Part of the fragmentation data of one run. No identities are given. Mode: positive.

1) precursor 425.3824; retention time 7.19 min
[423.328,100]
[407.286,10]
[393.283,8]
[365.244,5]
[198.126,5]
[411.201,5]
[159.078,4]
[235.999,4]
[335.227,4]
[338.257,4]
[193.160,3]

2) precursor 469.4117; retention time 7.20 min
[368.353,100]
[311.293,46]
[369.356,31]
[172.117,25]
[81.070,19]
[312.300,18]
[467.342,17]
[370.366,12]
[466.380,11]
[125.131,10]
[228.077,10]
[85.066,10]
[102.092,10]
[220.167,9]
[288.200,9]
[116.050,8]
[354.339,8]
[226.166,8]
[286.040,8]
[389.321,8]
[328.329,7]
[466.520,7]

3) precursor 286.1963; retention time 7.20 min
[175.063,100]
[186.055,51]
[201.081,20]
[147.069,16]
[188.072,16]
[176.065,16]
[187.059,12]
[174.054,10]
[200.081,8]
[146.063,7]
[133.059,7]
[104.050,6]
[196.077,6]
[202.075,6]
[199.089,5]
[162.050,4]
[198.093,4]
[159.078,4]
[267.132,4]
[170.099,4]
[214.099,4]
[184.075,3]

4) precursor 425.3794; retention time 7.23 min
[423.324,100]
[407.295,7]
[365.238,2]
[393.284,2]
[408.293,2]
[391.273,2]
[410.438,2]
[123.114,1]
[411.885,1]
[423.105,1]
[422.344,1]
[364.233,1]
[375.219,1]
[371.249,1]
[313.318,1]
[360.230,1]
[293.176,1]

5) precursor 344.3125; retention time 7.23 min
[328.258,100]
[329.264,65]
[245.175,28]
[314.250,28]
[230.156,21]
[330.272,16]
[204.136,14]
[244.169,13]
[341.394,11]
[342.256,11]
[231.160,11]
[246.189,10]
[258.182,9]
[202.134,8]
[240.228,8]
[329.394,8]
[216.143,7]
[102.096,7]
[149.811,7]
[218.185,7]
[288.242,6]
[242.109,6]

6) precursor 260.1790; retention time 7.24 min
[175.063,100]
[147.062,33]
[146.060,25]
[188.070,22]
[176.069,11]
[148.108,8]
[258.308,7]
[103.057,7]
[174.062,7]
[201.070,6]
[172.075,6]
[186.059,6]
[230.102,6]
[202.074,5]
[158.058,5]
[159.070,5]
[258.157,5]
[132.039,5]

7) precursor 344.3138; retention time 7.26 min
[328.264,100]
[329.270,56]
[330.270,12]
[314.246,12]
[244.165,11]
[245.171,8]
[341.310,8]
[342.247,7]
[230.156,7]
[258.191,5]
[202.114,5]
[161.093,4]
[317.245,4]
[288.241,4]
[341.394,4]
[272.209,4]
[315.252,4]
[160.092,4]
[190.115,4]
[238.984,3]
[163.057,3]

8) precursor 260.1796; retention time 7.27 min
[175.062,100]
[188.067,74]
[147.069,47]
[146.062,34]
[176.060,33]
[186.056,20]
[203.090,18]
[158.058,17]
[173.091,16]
[245.172,15]
[172.083,14]
[187.095,14]

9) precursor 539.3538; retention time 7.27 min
[497.280,100]
[441.213,20]
[498.283,16]
[177.110,5]
[255.234,5]
[335.284,5]
[309.124,4]
[537.338,4]
[364.147,4]
[122.097,4]
[499.292,4]
[244.175,4]
[499.402,4]
[535.410,4]
[482.330,3]
[496.775,2]

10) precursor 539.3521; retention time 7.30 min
[497.278,100]
[498.275,17]
[441.216,14]
[442.219,6]
[537.393,6]
[537.343,5]
[244.126,4]
[427.211,4]
[499.290,4]
[215.182,4]
[495.351,4]
[282.289,3]
[385.130,3]
[521.331,3]
[497.079,3]
[536.355,3]
[151.101,3]
[422.233,3]
[289.141,3]
[483.275,2]

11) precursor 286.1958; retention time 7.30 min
[186.055,100]
[175.064,47]
[146.059,42]
[188.076,13]
[147.062,13]
[174.053,12]
[284.155,12]
[202.092,11]
[198.089,11]
[272.194,10]
[284.323,9]
[116.054,8]
[184.074,8]
[200.068,8]
[216.109,6]
[244.136,6]
[187.052,6]
[176.063,6]
[177.073,5]

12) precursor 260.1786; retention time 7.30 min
[175.061,100]
[188.074,51]
[172.074,47]
[147.069,42]
[195.889,28]
[146.063,21]
[159.069,21]
[235.079,17]
[176.086,17]
[203.090,15]
[258.144,15]
[191.083,14]
[163.065,13]
[130.076,13]

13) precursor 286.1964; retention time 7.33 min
[175.064,100]
[186.058,57]
[159.070,25]
[200.075,16]
[176.072,15]
[177.078,14]
[147.071,13]
[202.090,13]
[187.062,12]
[188.071,9]
[201.080,9]
[199.051,7]
[146.067,7]
[200.210,7]
[163.066,7]
[284.329,7]
[162.051,6]
[164.110,6]
[184.075,6]
[283.202,6]
[144.087,6]
[172.084,5]

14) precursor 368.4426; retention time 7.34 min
[284.295,100]
[144.102,19]
[114.085,17]
[200.168,15]
[298.241,15]
[366.379,14]

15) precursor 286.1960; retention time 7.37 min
[175.062,100]
[186.057,90]
[188.068,44]
[201.077,29]
[162.058,14]
[189.076,13]
[200.113,12]
[146.062,11]
[174.053,11]
[159.070,10]
[284.325,10]
[216.100,9]

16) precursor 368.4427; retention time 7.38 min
[284.299,100]
[86.062,83]
[201.160,65]
[280.215,52]
[246.142,44]

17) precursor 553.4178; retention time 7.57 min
[313.183,100]
[314.184,13]
[263.202,6]
[315.180,4]
[550.627,3]
[551.626,2]
[551.355,1]
[312.175,1]
[203.182,1]
[331.210,1]

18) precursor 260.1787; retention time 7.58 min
[175.064,100]
[159.070,68]
[130.062,43]
[245.104,35]
[258.145,35]
[147.047,34]
[174.062,34]
[205.085,33]
[158.051,32]
[188.069,28]
[172.084,22]
[186.056,22]
[161.046,20]
[162.058,20]

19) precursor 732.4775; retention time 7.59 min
[526.272,100]
[527.271,24]
[470.206,20]
[676.378,19]
[426.180,19]
[258.153,13]
[452.201,11]
[677.385,10]
[241.143,10]
[202.184,9]
[159.072,8]
[172.075,8]
[338.116,8]
[508.257,7]
[621.332,7]
[471.213,7]
[288.189,6]
[459.273,6]
[240.147,6]
[488.244,6]
[659.425,6]
[399.142,6]

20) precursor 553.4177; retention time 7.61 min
[313.181,100]
[314.184,15]
[263.199,11]
[315.176,7]
[550.624,7]
[353.355,4]
[342.324,2]
[385.218,2]
[364.172,2]
[551.342,2]
[296.316,2]
[298.328,2]
[511.439,2]
[551.605,2]
[289.249,2]
[528.399,2]
[312.191,1]

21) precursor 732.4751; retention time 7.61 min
[526.270,100]
[676.379,22]
[470.213,21]
[258.149,17]
[527.275,17]
[259.153,15]
[452.198,14]
[459.263,12]
[677.369,10]
[660.962,8]
[320.106,8]
[191.142,7]
[184.077,7]
[528.276,7]
[338.109,6]
[260.159,6]
[426.175,6]
[427.189,6]
[508.283,5]
[145.082,5]
[272.113,5]
[314.210,5]

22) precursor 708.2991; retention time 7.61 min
[667.234,100]
[669.232,31]
[668.247,29]
[383.089,13]
[651.201,10]
[385.083,9]
[433.124,9]
[317.040,8]
[670.227,8]
[299.026,8]
[333.061,7]
[409.096,7]
[434.133,7]
[260.161,7]
[671.220,6]
[686.255,6]
[261.164,6]
[685.247,5]
[404.071,5]
[611.171,5]
[653.199,5]
[418.105,5]

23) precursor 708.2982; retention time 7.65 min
[667.242,100]
[669.240,40]
[668.243,26]
[333.067,21]
[651.203,20]
[383.085,13]
[315.065,9]
[299.022,8]
[670.244,8]
[319.042,8]
[613.170,8]
[433.119,7]
[652.192,7]
[668.749,7]
[317.036,7]
[158.163,6]
[461.065,6]
[672.209,6]
[327.004,5]
[331.050,5]
[315.319,5]
[435.113,5]

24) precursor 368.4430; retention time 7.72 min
[366.318,100]
[284.297,67]

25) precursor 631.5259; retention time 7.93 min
[474.308,100]
[530.373,93]
[418.250,57]
[586.445,30]
[475.313,21]
[531.381,16]
[587.433,12]
[489.481,11]
[186.129,10]
[250.268,10]
[363.178,10]
[324.219,10]
[250.057,9]
[419.298,9]
[282.171,8]
[325.207,8]
[482.414,7]
[362.200,5]

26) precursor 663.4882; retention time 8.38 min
[495.265,100]
[551.326,64]
[439.203,42]
[383.140,27]
[607.397,24]
[552.333,15]
[327.079,14]
[496.267,14]
[384.140,12]
[440.206,12]
[307.114,12]
[608.396,10]
[451.933,6]
[260.115,5]
[441.206,5]
[553.333,5]
[497.265,4]
[609.143,4]
[514.097,4]
[609.380,3]
[251.043,3]
[91.058,3]

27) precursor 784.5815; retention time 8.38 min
[122.098,100]
[123.099,18]
[124.088,11]
[607.389,5]
[495.272,4]
[663.457,4]
[551.337,3]
[496.276,3]
[267.121,2]
[440.195,2]
[125.095,2]
[164.003,2]
[439.183,2]

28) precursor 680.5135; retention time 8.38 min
[495.272,100]
[551.327,97]
[607.397,64]
[496.264,47]
[552.328,38]
[439.204,37]
[663.464,19]
[440.211,18]
[383.142,13]
[608.393,11]
[497.276,8]
[307.112,8]
[664.452,7]
[551.086,7]
[327.074,6]
[553.329,6]
[678.415,6]
[677.432,6]
[595.378,5]
[609.379,5]
[665.428,5]

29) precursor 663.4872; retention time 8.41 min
[495.266,100]
[551.325,76]
[439.201,41]
[383.142,31]
[552.326,31]
[607.394,30]
[496.266,23]
[440.204,15]
[327.077,12]
[608.383,10]
[553.327,7]
[307.104,5]
[497.276,5]
[384.143,5]
[385.153,5]
[328.085,4]
[516.524,3]
[251.045,3]
[363.162,3]
[520.239,3]
[560.337,3]
[609.373,2]

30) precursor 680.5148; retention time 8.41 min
[495.258,100]
[551.325,82]
[607.387,68]
[439.201,48]
[496.258,38]
[552.329,33]
[440.195,27]
[608.396,22]
[383.135,21]
[663.455,21]
[664.447,17]
[384.140,14]
[614.167,12]
[327.060,11]
[609.404,11]
[363.174,11]
[446.472,7]
[429.704,6]
[553.340,6]
[551.885,4]
[497.275,4]
[678.404,4]

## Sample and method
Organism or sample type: Pseudomonas aeruginosa
Acquired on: microTOF LC
This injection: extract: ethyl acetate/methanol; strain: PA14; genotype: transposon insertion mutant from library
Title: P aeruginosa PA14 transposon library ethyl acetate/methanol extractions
